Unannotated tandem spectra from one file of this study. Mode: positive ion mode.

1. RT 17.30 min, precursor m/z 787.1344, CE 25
50.021 4
84.023 4
142.927 4
171.081 10
180.218 4
265.901 5
279.781 4
370.984 4
371.045 100
378.224 4
389.054 13
413.055 10
431.065 17
448.990 4
471.115 5
489.091 4
544.311 5
754.685 5

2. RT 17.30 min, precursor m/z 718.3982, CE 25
103.039 2
114.066 100

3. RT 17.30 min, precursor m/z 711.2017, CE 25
63.893 4
70.976 6
91.894 6
150.877 7
155.071 6
227.060 15
245.070 66
246.761 6
263.081 16
273.153 7
351.214 7
351.242 7
395.326 7
415.165 100
443.138 33
480.519 6
523.095 12
564.389 6

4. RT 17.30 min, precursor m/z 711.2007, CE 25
61.021 4
82.995 4
229.806 4
245.070 23
263.080 5
278.059 4
285.030 4
299.306 4
385.885 4
394.863 4
396.084 4
415.165 100
415.749 4
443.139 42
523.096 5
551.873 4
606.890 5
628.004 4

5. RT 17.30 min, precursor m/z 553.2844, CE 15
61.002 3
65.896 1
65.922 2
115.933 3
189.893 3
223.788 3
304.676 2
330.313 3
377.086 5
467.940 3
491.961 2
503.023 2
553.283 100

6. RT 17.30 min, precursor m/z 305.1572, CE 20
305.157 100

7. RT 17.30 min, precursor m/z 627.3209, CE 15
65.994 2
143.176 1
159.134 1
196.959 2
198.051 1
227.841 1
230.984 2
437.113 2
438.116 2
439.118 2
492.877 1
520.178 2
559.077 2
591.455 2
599.462 1
608.855 2
619.256 2
627.321 100

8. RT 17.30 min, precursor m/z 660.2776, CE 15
54.898 2
159.102 2
159.915 4
164.943 4
176.071 100
184.910 4
309.181 20
352.103 11
356.155 4
359.161 8
377.087 5
392.158 4
396.063 5
403.308 4
484.245 94
538.208 5
595.312 4

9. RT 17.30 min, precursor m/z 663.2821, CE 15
61.906 1
69.092 2
80.106 2
91.017 1
133.957 2
152.132 1
212.113 2
231.036 2
235.117 2
235.246 2
286.714 2
337.023 1
401.470 2
459.833 2
495.921 2
522.539 2
524.967 2
663.281 100

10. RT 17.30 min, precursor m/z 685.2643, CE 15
66.976 3
75.099 2
170.079 4
178.214 7
316.159 5
366.923 5
421.766 5
456.793 5
458.104 3
460.118 5
472.387 3
492.141 4
502.941 4
511.706 4
514.984 5
536.059 4
541.768 3
685.263 100

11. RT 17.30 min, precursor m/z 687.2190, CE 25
98.870 4
103.880 4
112.014 2
271.844 3
312.841 4
323.081 100
341.055 5
341.091 76
392.308 5
430.127 4
467.808 4
496.135 4
511.186 25
531.563 4
576.471 4
673.435 4

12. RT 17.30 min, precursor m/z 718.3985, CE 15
114.066 100
133.086 2
278.952 1
320.095 1
355.088 1
356.819 1
440.270 1
595.599 1
605.342 2
648.178 1
718.401 2

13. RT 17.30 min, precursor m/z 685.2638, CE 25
88.078 5
114.940 4
140.063 5
155.998 5
193.959 5
263.259 5
263.852 5
264.327 5
298.831 6
369.840 3
405.985 5
430.360 6
443.798 5
559.677 6
626.281 5
652.259 4
685.263 100

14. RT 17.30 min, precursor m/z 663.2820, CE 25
103.039 10
129.908 4
131.883 4
190.868 3
220.864 4
288.214 4
306.866 3
314.671 4
349.866 4
356.331 4
367.350 4
374.314 3
521.405 3
526.635 3
553.725 4
610.176 3
663.282 100

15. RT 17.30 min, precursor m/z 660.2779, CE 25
66.943 3
92.128 3
159.116 3
176.071 100
184.097 3
191.893 3
209.829 3
291.171 12
309.182 11
341.007 8
342.012 7
359.161 3
365.964 3
404.464 3
443.363 3
495.484 4
541.953 4
559.446 3

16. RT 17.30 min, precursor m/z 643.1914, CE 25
113.876 3
253.074 8
263.022 13
295.711 4
315.010 4
321.064 100
322.072 89
381.085 10
383.324 2
395.064 38
407.183 4
437.077 7
456.526 4
467.106 10
511.051 4
524.106 4
581.656 4

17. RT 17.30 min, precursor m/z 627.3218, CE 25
92.121 4
106.092 5
139.154 5
171.080 6
172.193 5
178.229 6
199.927 5
219.923 4
239.044 4
301.713 5
307.337 5
316.384 5
406.902 5
457.134 8
543.133 5
543.975 5
569.314 8
627.321 100

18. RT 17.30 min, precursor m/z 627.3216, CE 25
75.911 1
126.990 1
159.117 2
162.877 1
178.228 2
182.079 1
282.775 1
357.706 1
377.092 2
378.095 1
379.098 3
401.029 1
453.018 1
560.338 1
564.615 1
569.315 6
621.204 1
627.321 100

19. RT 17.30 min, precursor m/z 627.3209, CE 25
129.912 2
159.117 3
168.942 2
215.139 2
281.070 2
290.176 2
375.158 1
377.091 4
378.094 4
379.096 5
416.075 2
416.902 2
439.124 2
451.133 2
471.926 2
551.578 2
601.079 2
627.320 100

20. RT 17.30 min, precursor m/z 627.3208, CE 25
130.173 2
161.820 2
178.229 3
183.115 2
197.781 2
237.901 2
240.867 2
258.828 2
278.013 2
279.744 1
319.968 2
378.095 3
394.059 2
495.298 2
501.845 1
512.534 1
565.805 1
627.320 100

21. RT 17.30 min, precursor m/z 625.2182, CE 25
118.952 4
178.228 15
262.011 5
279.091 12
294.999 5
297.101 6
303.091 26
321.101 9
324.085 4
333.103 8
377.091 100
385.119 5
419.102 7
437.112 24
437.146 5
535.116 6
591.952 5
598.046 5

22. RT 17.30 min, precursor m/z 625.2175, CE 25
245.070 2
261.081 3
267.052 3
279.091 7
297.101 2
303.091 10
321.102 4
333.101 7
375.113 2
377.091 100
419.100 4
437.112 10
437.146 8
438.970 2
449.186 5
455.144 2
581.814 2
590.992 2

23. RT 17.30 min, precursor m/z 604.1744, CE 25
265.122 93
266.107 6
266.125 7
281.094 2
283.132 100
284.117 3
284.136 8
293.147 2
301.143 10
306.149 4
309.112 8
327.122 9
352.027 3
464.152 43
465.156 7
482.163 4
560.185 24
561.189 4

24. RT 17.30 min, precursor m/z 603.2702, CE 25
59.968 2
83.888 1
111.036 2
140.851 2
156.818 2
159.117 3
178.226 8
180.103 2
245.070 9
256.207 2
263.081 2
277.901 2
325.957 3
356.134 5
357.138 5
415.165 100
474.924 2
517.968 2

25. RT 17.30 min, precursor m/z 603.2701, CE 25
53.989 2
81.105 2
95.857 1
120.903 1
161.076 1
178.892 2
180.102 6
181.106 3
227.060 7
245.070 23
263.081 7
267.950 2
303.944 2
356.135 2
357.139 2
404.297 2
415.165 100

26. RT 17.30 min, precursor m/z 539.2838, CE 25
51.979 5
73.053 5
220.109 64
225.959 5
231.055 15
235.156 56
263.151 100
270.977 5
276.725 5
303.311 5
329.055 6
343.194 5
376.234 30
386.707 5
401.659 5
441.051 7
477.284 6
495.293 18

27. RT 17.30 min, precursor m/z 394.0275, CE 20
121.900 4
123.883 4
192.900 4
201.124 10
218.081 46
218.117 7
255.159 7
258.023 4
264.020 9
299.786 4
319.008 4
322.062 4
334.990 15
353.001 95
371.011 100
371.077 4
376.178 7
389.022 20

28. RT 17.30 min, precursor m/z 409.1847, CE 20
53.069 1
73.007 1
144.938 1
151.112 2
155.008 1
233.116 9
237.822 1
259.829 1
327.145 3
353.362 1
369.008 1
391.105 1
391.135 1
393.177 1
409.184 100

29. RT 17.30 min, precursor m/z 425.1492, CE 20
166.171 2
197.924 2
211.064 2
229.075 9
237.044 3
245.070 5
249.076 2
249.111 13
249.147 13
255.055 65
263.081 14
267.053 2
273.065 32
278.071 6
296.081 3
324.051 2
407.138 4
425.148 100

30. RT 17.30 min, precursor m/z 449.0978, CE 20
93.862 2
209.047 7
227.058 35
245.069 4
268.226 2
280.818 2
282.066 2
287.079 4
311.137 3
343.126 3
352.859 3
357.084 5
359.102 3
385.079 8
403.060 3
403.091 100
421.158 6
430.881 2

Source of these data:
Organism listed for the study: Homo sapiens
Data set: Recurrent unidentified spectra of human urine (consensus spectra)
